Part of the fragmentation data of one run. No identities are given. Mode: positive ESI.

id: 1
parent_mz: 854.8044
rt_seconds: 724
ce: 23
Mz: [176.1317, 199.8723, 332.3204, 360.1246, 398.3112, 409.9613, 540.4572, 555.5222, 566.5201, 567.5222, 568.5313, 569.5374, 571.5510, 581.5381, 582.5510, 583.5519, 586.4893, 596.5685, 597.5677, 598.4896, 773.3528]
height: [68, 66, 91, 78, 85, 77, 73, 173, 228, 441, 442, 1000, 84, 171, 208, 417, 143, 128, 199, 91, 75]

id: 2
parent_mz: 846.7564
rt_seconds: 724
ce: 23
Mz: [102.1278, 126.1038, 141.1061, 211.8400, 295.7166, 305.9520, 384.9060, 564.4997, 573.4868, 576.5032, 578.5142, 590.5140, 728.7006, 846.7559]
height: [10, 7, 7, 7, 7, 7, 7, 8, 12, 20, 10, 16, 7, 1000]

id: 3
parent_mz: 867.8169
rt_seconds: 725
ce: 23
Mz: [554.5190, 568.5344, 580.5343, 581.5388, 582.5500, 583.5557, 594.5496, 596.5660, 599.4993, 608.5665]
height: [29, 365, 604, 23, 1000, 29, 188, 132, 24, 24]

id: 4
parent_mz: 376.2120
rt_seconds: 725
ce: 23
Mz: [50.4298, 50.8759, 53.3992, 61.7891, 64.3773, 91.6214, 376.2143]
height: [668, 748, 695, 1000, 840, 837, 897]

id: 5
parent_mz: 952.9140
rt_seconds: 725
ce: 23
Mz: [102.1276, 103.1310, 867.7397, 884.7716]
height: [1000, 120, 35, 44]

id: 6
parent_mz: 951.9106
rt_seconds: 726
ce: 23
Mz: [102.1276]
height: [1000]

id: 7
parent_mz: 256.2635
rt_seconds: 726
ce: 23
Mz: [256.1859, 256.2633]
height: [8, 1000]

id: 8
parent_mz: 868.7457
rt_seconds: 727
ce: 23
Mz: [251.2364, 568.5345, 569.5377, 580.5342, 581.5378, 582.5499, 583.5533, 594.5500, 595.5533, 596.5656, 597.5697, 598.4892, 600.5049, 868.7448]
height: [18, 90, 118, 217, 372, 401, 641, 41, 72, 29, 50, 13, 22, 1000]

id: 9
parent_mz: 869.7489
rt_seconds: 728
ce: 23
Mz: [251.2376, 568.5339, 569.5378, 570.5414, 580.5342, 581.5380, 582.5445, 583.5534, 584.5567, 594.5507, 595.5532, 596.5573, 597.5692, 598.4907, 598.5726, 599.4955, 600.5043, 601.5095, 869.7488]
height: [8, 28, 75, 61, 73, 207, 276, 369, 304, 11, 40, 41, 29, 8, 25, 8, 10, 13, 1000]

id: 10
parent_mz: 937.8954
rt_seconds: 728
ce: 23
Mz: [101.0069, 102.1278, 149.9214, 179.9896, 227.8573, 344.3786, 443.3774, 443.4175, 552.7713, 591.5346, 592.5375, 629.9887, 638.5184, 650.5264, 675.4749, 869.7469, 870.7432, 879.7405, 880.7448]
height: [109, 315, 105, 95, 94, 106, 98, 91, 113, 370, 693, 115, 127, 147, 112, 1000, 144, 591, 122]

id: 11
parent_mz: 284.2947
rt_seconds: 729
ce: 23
Mz: [284.2945]
height: [1000]

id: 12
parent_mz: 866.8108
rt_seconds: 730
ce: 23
Mz: [251.2366, 565.5105, 566.5155, 567.5270, 568.5344, 577.5125, 578.5170, 579.5267, 580.5333, 581.5423, 582.5500, 585.4843, 591.5291, 592.5287, 593.5434, 594.5499, 595.5566, 596.5659, 597.4871, 599.4998]
height: [53, 46, 60, 123, 202, 64, 94, 423, 750, 635, 1000, 20, 23, 26, 84, 100, 52, 105, 52, 56]

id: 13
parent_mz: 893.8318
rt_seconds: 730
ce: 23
Mz: [566.5186, 580.5344, 594.5500, 595.5541, 608.5656, 609.5705, 611.4994, 622.5817, 625.5157]
height: [21, 289, 1000, 37, 903, 27, 40, 60, 24]

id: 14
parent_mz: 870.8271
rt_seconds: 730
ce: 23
Mz: [170.9184, 185.0538, 251.2377, 290.8806, 569.5375, 570.5418, 571.5470, 573.4871, 575.5038, 581.5377, 582.5431, 583.5493, 584.5565, 585.5596, 595.5545, 596.5565, 597.4855, 597.5584, 598.5721, 599.4906, 599.5760, 600.5008, 601.5084, 602.5083, 662.5160]
height: [42, 43, 59, 51, 111, 145, 110, 99, 84, 277, 547, 908, 1000, 733, 85, 114, 94, 93, 82, 53, 110, 75, 65, 82, 59]

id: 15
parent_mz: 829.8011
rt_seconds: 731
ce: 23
Mz: [528.5030, 537.4879, 542.5186, 543.5192, 551.5003, 556.5340, 559.4699, 570.5502, 573.4857, 574.4871, 584.5657, 601.5154]
height: [34, 39, 1000, 38, 65, 305, 157, 148, 218, 30, 369, 51]

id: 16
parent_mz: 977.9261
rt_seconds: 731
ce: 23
Mz: [102.1276]
height: [1000]

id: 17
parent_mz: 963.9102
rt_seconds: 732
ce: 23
Mz: [102.1277, 248.9021, 363.3472, 406.4104, 750.0703, 873.4717, 883.1122, 895.7641, 905.7623]
height: [1000, 71, 90, 83, 78, 75, 74, 335, 251]

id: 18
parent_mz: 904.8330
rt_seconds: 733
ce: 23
Mz: [109.1010, 251.2366, 330.3043, 344.3210, 355.0707, 429.0891, 568.5340, 580.5331, 582.5494, 592.5339, 594.5501, 595.5559, 596.5669, 601.5176, 603.5343, 606.5493, 607.5521, 608.5643, 611.5003, 618.5496, 620.5655, 621.4869, 622.5809, 623.4985, 625.5152, 632.5646, 634.5781, 637.5150]
height: [65, 57, 78, 57, 56, 89, 204, 130, 289, 186, 904, 88, 51, 65, 59, 619, 49, 289, 86, 369, 1000, 59, 131, 282, 228, 179, 94, 135]

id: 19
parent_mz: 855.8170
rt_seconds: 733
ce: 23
Mz: [542.5184, 556.5345, 568.5345, 569.5387, 570.5502, 573.4879, 582.5502, 584.5658, 585.4822, 596.5662, 599.5016, 610.5813]
height: [28, 126, 1000, 54, 516, 26, 667, 138, 25, 73, 61, 24]

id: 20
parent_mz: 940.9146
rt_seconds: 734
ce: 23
Mz: [102.1277, 103.1309, 855.7391, 856.7444, 872.7730]
height: [1000, 116, 95, 27, 37]

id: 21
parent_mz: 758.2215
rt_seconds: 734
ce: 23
Mz: [149.0449, 167.0556, 184.0739, 194.0615, 221.0845, 225.0432, 239.0950, 244.0336, 281.0507, 295.1037, 299.0616, 315.0241, 322.0980, 341.0188, 348.3261, 355.0694, 359.0283, 369.1227, 387.0233, 415.0364, 429.0883, 430.0913, 484.0846, 503.1074, 523.2654, 758.2207]
height: [102, 99, 118, 31, 179, 61, 128, 31, 356, 71, 1000, 34, 30, 131, 28, 412, 304, 48, 35, 394, 531, 35, 33, 471, 34, 66]

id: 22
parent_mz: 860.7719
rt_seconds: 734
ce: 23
Mz: [568.5365, 578.5169, 590.5156, 592.5335, 604.5300, 860.7722]
height: [6, 5, 21, 12, 15, 1000]

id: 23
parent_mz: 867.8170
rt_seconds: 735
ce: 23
Mz: [251.2368, 330.3055, 332.3207, 568.5339, 570.5491, 580.5342, 581.5411, 582.5499, 583.5549, 584.5655, 594.5512, 596.5649, 597.4850, 599.5002]
height: [44, 49, 86, 106, 25, 519, 28, 1000, 21, 63, 51, 77, 56, 50]

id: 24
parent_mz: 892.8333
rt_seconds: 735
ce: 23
Mz: [109.8479, 137.1324, 189.9779, 233.2258, 265.2525, 563.9403, 575.5004, 577.5126, 578.5127, 579.5267, 580.5335, 581.5408, 582.5504, 591.5260, 592.5326, 593.5413, 594.5502, 596.5672, 603.5335, 604.5387, 605.5435, 606.5489, 607.5569, 608.5652, 611.5002, 620.5646, 622.5809, 625.5181]
height: [31, 35, 34, 29, 36, 30, 42, 61, 42, 136, 229, 99, 299, 108, 213, 438, 820, 92, 53, 65, 253, 481, 455, 1000, 143, 43, 80, 107]

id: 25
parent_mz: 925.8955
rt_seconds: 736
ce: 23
Mz: [157.9781, 170.0420, 210.9420, 579.5342, 580.5382, 603.5333, 624.5040, 627.5345, 629.5512, 637.5181, 638.5242, 652.5371, 699.0611, 857.7490, 867.2547, 867.7410]
height: [69, 62, 66, 563, 1000, 89, 116, 186, 127, 85, 290, 87, 55, 792, 64, 131]

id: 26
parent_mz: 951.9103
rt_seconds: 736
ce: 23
Mz: [102.1277, 156.8576, 167.0314, 215.1353, 237.2393, 248.2103, 277.8714, 385.3710, 604.5370, 758.7440, 883.7619, 893.7565, 894.7583, 908.4594]
height: [1000, 27, 26, 30, 25, 29, 28, 25, 39, 35, 37, 156, 29, 34]

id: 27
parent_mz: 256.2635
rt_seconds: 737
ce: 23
Mz: [256.1853, 256.2632]
height: [7, 1000]

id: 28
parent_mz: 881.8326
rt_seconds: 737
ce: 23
Mz: [251.2368, 568.5342, 580.5338, 582.5497, 583.5549, 594.5497, 595.5539, 596.5654, 597.5668, 599.5019, 608.5651, 610.5792]
height: [21, 117, 28, 1000, 30, 839, 35, 808, 29, 51, 144, 30]

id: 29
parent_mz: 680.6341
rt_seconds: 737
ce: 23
Mz: [94.0073, 105.0054, 128.8920, 149.9474, 152.1693, 179.8692, 202.0888, 564.2681, 569.5375, 628.7429]
height: [564, 506, 440, 542, 485, 562, 1000, 567, 573, 508]

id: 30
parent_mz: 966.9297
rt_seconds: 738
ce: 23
Mz: [102.1277, 103.1310, 881.7569, 882.7611, 898.7859]
height: [1000, 104, 76, 26, 25]

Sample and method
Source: Homo sapiens
MS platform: Thermo Orbitrap Exploris 240
Strain: HFF-hTERT fibroblasts
Material: cultured fibroblast cells
Treatment: HCMV infection (TB40/E-GFP)
Time: 72 hours post infection
Sample: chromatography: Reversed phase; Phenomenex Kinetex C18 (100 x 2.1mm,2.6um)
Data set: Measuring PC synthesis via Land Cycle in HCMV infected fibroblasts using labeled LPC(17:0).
